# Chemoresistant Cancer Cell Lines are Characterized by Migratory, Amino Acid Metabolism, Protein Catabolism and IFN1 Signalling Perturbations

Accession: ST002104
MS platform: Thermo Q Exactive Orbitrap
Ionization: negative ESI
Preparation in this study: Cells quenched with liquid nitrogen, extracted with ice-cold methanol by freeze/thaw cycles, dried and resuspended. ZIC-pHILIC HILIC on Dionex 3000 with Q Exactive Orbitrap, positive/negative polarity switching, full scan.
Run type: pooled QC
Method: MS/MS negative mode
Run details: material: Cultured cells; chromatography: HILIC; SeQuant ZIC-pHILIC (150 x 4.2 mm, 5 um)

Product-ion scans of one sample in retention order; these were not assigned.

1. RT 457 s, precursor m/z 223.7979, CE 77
83.050,4 123.902,97 125.899,100 223.797,5

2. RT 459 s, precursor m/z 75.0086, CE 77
55.459,11 58.938,11 75.009,100

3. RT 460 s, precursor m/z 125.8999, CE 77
75.008,1 92.066,1 125.900,100

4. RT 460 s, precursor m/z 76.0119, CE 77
51.903,100

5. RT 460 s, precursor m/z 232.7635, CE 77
132.868,83 134.865,100

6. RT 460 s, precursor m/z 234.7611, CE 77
132.868,17 134.865,100 136.863,46

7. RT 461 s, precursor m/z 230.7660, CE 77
132.868,100

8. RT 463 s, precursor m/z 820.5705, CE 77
78.959,100 114.862,4 125.001,11 164.993,4 255.233,26 255.712,5 281.248,20 495.153,4 678.808,5 708.431,5

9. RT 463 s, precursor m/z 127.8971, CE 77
92.066,3 98.907,13 127.897,100

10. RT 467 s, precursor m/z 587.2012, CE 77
92.067,13 132.867,17 134.865,100

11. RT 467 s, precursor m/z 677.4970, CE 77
79.957,100 81.034,8 81.953,17 81.961,4 166.054,35 167.057,7 168.050,7

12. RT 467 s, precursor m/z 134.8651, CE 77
92.067,1 134.865,100
